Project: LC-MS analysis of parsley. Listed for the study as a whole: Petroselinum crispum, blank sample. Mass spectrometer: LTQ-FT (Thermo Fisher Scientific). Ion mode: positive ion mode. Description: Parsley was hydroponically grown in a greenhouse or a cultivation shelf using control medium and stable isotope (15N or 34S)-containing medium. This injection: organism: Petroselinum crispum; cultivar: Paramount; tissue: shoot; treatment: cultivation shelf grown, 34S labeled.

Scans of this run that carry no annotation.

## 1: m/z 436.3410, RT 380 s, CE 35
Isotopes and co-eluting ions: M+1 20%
# Product m/z  Relative
391.4508  45
392.1103  100

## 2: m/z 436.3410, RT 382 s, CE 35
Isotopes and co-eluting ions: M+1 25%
# Product m/z  Relative
374.4290  7
391.4680  59
392.2120  100
396.2840  9
410.0767  13

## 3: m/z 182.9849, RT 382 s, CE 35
# Product m/z  Relative
141.9080  100
165.0000  9

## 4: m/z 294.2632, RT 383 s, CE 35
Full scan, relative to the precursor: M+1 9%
# Product m/z  Relative
249.1367  100
252.9518  19
275.9104  6

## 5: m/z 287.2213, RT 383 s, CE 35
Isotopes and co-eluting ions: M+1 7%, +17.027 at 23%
# Product m/z  Relative
160.9616  16
188.9247  6
203.0533  100
208.9236  7
223.0277  12
225.2440  37
226.9703  7
241.1377  16
246.0382  84
258.2138  8
263.7923  11
269.1760  95

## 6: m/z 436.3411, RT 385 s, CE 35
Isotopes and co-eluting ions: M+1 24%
# Product m/z  Relative
391.2203  50
392.1585  100
410.0963  4

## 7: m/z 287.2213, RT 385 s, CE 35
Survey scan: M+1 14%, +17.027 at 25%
# Product m/z  Relative
124.8974  7
134.1626  12
160.9043  7
175.0090  7
186.8715  7
188.8237  11
199.1743  7
203.0891  100
215.0193  7
223.0385  20
224.9994  14
232.7755  18
241.1343  6
244.8930  7
246.0230  32
264.1555  7

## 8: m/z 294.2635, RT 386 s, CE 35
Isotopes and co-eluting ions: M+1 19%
# Product m/z  Relative
249.0967  100
252.9829  12

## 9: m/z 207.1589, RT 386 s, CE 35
# Product m/z  Relative
88.9288  23
128.9749  6
133.0151  56
145.0368  40
146.9878  7
151.0582  100
161.0440  5
165.0316  6
178.9799  4
189.1029  40

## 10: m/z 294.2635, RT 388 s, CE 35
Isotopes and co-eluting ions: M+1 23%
# Product m/z  Relative
249.1055  100
253.0002  9
275.8815  12

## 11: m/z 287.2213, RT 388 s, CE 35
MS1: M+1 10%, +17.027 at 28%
# Product m/z  Relative
125.0332  5
159.0093  5
197.8535  7
199.9106  5
203.1276  57
224.9753  12
229.0594  11
243.9502  11
246.0400  22
266.8331  7
268.0594  18
269.1257  100

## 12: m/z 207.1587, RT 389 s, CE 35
# Product m/z  Relative
88.9037  19
133.0196  49
145.0656  33
147.0549  5
150.9665  100
161.0526  7
165.1332  7
189.0866  29

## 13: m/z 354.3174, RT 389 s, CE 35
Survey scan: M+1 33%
# Product m/z  Relative
295.1531  7
313.2722  100
331.1505  52
336.2525  9

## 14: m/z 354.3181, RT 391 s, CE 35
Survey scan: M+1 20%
# Product m/z  Relative
313.2595  100
331.1255  55

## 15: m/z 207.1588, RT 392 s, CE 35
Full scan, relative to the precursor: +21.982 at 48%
# Product m/z  Relative
88.9416  19
122.9870  4
133.0159  52
145.0290  26
146.9178  4
151.0733  100
160.9153  5
189.0860  36

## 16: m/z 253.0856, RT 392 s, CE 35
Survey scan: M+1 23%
# Product m/z  Relative
111.0156  4
126.0401  5
140.8734  4
150.9511  73
176.9708  9
189.2391  6
197.1789  13
208.1222  20
211.9258  35
217.0993  7
221.1753  8
223.8606  6
225.2534  22
234.9896  100
239.0621  10
240.7788  6
244.2565  5

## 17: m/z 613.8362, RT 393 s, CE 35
# Product m/z  Relative
517.7136  100

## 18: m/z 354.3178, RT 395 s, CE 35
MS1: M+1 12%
# Product m/z  Relative
313.2842  100
326.3247  27
331.1511  56
335.8076  8

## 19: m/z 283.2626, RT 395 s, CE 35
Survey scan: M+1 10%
# Product m/z  Relative
88.9570  7
93.0260  6
108.9864  11
111.0281  4
133.0262  19
135.0549  7
148.9969  4
150.9760  8
165.1478  5
177.0282  17
201.1555  5
219.0916  5
237.1218  13
241.8972  26
247.1749  20
251.2263  6
255.2387  5
265.1927  100
267.0065  27

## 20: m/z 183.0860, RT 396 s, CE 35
# Product m/z  Relative
141.8175  100
146.9841  5
165.0299  10

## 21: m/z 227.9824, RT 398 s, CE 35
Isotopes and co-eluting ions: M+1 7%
# Product m/z  Relative
186.9266  100

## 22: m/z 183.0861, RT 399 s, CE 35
# Product m/z  Relative
141.8408  100
146.9787  6
165.0780  11

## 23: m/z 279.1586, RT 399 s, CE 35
# Product m/z  Relative
118.9613  4
148.9902  46
158.8999  7
166.9555  100
197.0455  4
204.8093  47
233.1117  5
237.8201  13
243.0677  6
261.0276  25
263.0677  7
267.0485  8

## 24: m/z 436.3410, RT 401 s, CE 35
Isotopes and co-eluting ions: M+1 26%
# Product m/z  Relative
391.0162  100

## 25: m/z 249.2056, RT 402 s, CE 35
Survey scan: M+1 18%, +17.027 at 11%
# Product m/z  Relative
114.8475  32
116.9868  12
173.0393  100
175.0580  12
207.9932  5
231.0229  15

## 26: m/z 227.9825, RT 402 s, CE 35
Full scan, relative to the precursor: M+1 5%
# Product m/z  Relative
186.9240  100

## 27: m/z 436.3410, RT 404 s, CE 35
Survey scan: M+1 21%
# Product m/z  Relative
391.1262  100

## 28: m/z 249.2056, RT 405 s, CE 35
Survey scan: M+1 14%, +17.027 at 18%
# Product m/z  Relative
100.9091  4
116.9559  13
173.0283  100
174.8865  6
230.9623  12

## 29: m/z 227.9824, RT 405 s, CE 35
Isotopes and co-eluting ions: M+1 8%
# Product m/z  Relative
186.8673  100

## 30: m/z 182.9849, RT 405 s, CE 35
# Product m/z  Relative
141.8351  100
147.0018  5
164.9469  8

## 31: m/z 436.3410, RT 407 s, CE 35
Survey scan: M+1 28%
# Product m/z  Relative
149.1120  5
390.3556  6
391.1563  100

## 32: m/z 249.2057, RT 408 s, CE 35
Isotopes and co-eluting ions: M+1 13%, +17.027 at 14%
# Product m/z  Relative
114.9252  28
117.0264  9
172.9385  100
175.0061  9
208.0137  4
231.1039  20

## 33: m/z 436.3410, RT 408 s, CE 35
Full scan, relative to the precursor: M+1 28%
# Product m/z  Relative
390.9542  26
392.1046  100

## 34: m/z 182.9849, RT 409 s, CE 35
# Product m/z  Relative
141.8168  100
164.9887  9

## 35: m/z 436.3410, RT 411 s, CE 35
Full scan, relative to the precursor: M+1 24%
# Product m/z  Relative
353.3499  4
390.9760  4
392.0193  100
395.9556  7

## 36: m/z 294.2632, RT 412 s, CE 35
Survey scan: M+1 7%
# Product m/z  Relative
249.0729  100
252.8938  13
275.9729  7

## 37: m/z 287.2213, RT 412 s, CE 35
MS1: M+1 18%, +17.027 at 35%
# Product m/z  Relative
187.2048  7
203.0445  50
222.8319  9
225.0554  25
241.1119  18
247.0858  6
255.2715  8
257.1053  18
259.2028  17
261.2320  8
264.0352  14
269.0299  100
274.7910  7

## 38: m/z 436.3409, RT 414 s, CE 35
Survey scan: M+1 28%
# Product m/z  Relative
391.0157  9
392.1289  100

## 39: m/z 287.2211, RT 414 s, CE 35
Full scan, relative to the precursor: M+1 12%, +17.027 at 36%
# Product m/z  Relative
111.0526  8
124.9113  26
149.1080  12
174.7893  12
187.1591  15
199.2043  19
200.8012  9
203.0769  97
223.0217  18
224.9615  68
227.2796  11
240.9322  32
245.9731  26
258.2907  16
259.1689  15
268.8946  100
270.9421  6
271.9334  8
273.8513  14

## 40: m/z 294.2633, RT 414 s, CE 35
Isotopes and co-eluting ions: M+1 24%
# Product m/z  Relative
249.0535  100
252.9543  13
276.0864  7

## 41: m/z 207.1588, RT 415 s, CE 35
# Product m/z  Relative
88.9483  28
133.0060  49
145.0896  34
146.9088  4
151.0314  100
161.0362  6
166.0272  4
178.9984  5
189.1025  34
195.2104  4

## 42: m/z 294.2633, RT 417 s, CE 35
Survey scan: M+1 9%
# Product m/z  Relative
249.0824  100
252.8070  14

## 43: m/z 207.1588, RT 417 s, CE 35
# Product m/z  Relative
88.9811  18
132.9827  42
144.9889  34
151.0784  100
189.0736  27

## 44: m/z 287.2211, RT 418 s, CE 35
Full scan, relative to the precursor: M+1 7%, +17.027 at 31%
# Product m/z  Relative
100.9688  6
172.9407  14
186.9945  12
196.2310  8
200.8958  9
203.0136  100
215.1111  7
217.1711  6
223.0964  22
225.0025  13
227.1870  27
241.2825  15
245.9338  53
247.0667  8
251.0669  14
258.0728  7
264.0934  13
266.1337  14
268.3188  20
269.0606  71

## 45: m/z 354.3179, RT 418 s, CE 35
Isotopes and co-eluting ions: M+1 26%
# Product m/z  Relative
313.2870  100
326.3293  19
331.1827  44
336.2282  8

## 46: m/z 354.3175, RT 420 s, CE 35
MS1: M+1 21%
# Product m/z  Relative
295.2784  4
313.2937  100
326.3412  21
331.1233  42

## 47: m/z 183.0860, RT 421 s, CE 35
# Product m/z  Relative
141.8113  100
146.9167  6
165.0001  12

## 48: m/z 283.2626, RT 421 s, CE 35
# Product m/z  Relative
95.0329  8
101.1223  5
107.0495  8
120.9115  7
132.9873  12
134.9634  12
149.1355  16
163.1146  10
177.0330  13
191.1479  16
195.1506  13
237.0060  23
237.9953  5
239.1053  11
241.0002  6
241.9392  21
247.2299  45
254.9830  7
265.0674  100
267.1070  34
268.9251  5
278.3129  6

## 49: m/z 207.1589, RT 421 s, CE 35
# Product m/z  Relative
88.9367  21
132.9742  54
145.0822  29
146.9154  8
150.9697  100
160.9510  5
166.0587  5
189.0506  34

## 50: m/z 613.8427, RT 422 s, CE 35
# Product m/z  Relative
292.6856  86
373.2463  100
507.4786  92
548.0273  73
574.1379  68
600.1055  86

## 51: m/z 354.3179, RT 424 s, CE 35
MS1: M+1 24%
# Product m/z  Relative
295.2872  6
313.2668  100
326.3933  38
331.2000  47
336.2659  10

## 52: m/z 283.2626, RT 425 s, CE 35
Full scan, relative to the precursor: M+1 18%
# Product m/z  Relative
88.9789  5
95.0877  16
97.0636  10
109.0176  13
115.0066  5
133.0105  24
135.0510  14
139.0817  6
151.1419  15
165.1910  6
177.0521  17
237.1431  24
241.9219  26
262.8727  6
265.2431  100
267.0989  19

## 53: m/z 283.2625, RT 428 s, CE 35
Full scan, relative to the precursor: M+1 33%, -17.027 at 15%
# Product m/z  Relative
94.8971  5
109.0942  5
120.9820  7
133.1303  7
135.1775  12
149.0950  9
157.1518  9
165.0601  7
177.0186  15
213.0881  8
220.8655  5
236.9466  7
241.9711  20
247.2435  29
265.2118  100
267.1353  20
268.2065  7

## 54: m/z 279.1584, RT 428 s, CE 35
# Product m/z  Relative
139.0530  5
147.0127  6
148.9631  63
163.0777  5
167.0816  100
182.8412  5
190.9576  4
200.9415  10
204.9034  45
219.1923  6
221.1192  8
230.7674  4
233.1268  9
236.1834  7
237.1694  11
238.0513  32
243.2723  14
258.0106  5
261.2872  51
267.2465  7

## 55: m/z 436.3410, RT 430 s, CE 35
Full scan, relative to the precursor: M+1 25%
# Product m/z  Relative
390.4666  16
391.1376  100

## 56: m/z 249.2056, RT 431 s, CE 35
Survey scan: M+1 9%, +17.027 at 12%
# Product m/z  Relative
100.9479  7
114.9125  36
116.9689  14
172.9427  100
174.9174  8
230.9558  23

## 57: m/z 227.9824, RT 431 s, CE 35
# Product m/z  Relative
186.8598  100
209.2299  6

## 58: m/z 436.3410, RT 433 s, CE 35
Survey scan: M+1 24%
# Product m/z  Relative
391.1977  100

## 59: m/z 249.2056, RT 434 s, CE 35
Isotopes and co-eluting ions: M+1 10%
# Product m/z  Relative
114.9443  41
116.9536  12
172.8941  100
174.9138  8
203.0818  6
207.9223  7
230.8926  14

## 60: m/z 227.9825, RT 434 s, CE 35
# Product m/z  Relative
186.9362  100
209.1402  5

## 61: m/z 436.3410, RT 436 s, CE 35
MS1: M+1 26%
# Product m/z  Relative
391.0659  100

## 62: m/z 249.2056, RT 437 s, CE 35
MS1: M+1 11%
# Product m/z  Relative
114.9053  36
116.9638  12
172.9793  100
174.9839  10
208.0540  5
230.9028  10

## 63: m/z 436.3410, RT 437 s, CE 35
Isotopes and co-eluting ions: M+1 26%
# Product m/z  Relative
391.9286  100
420.1443  6
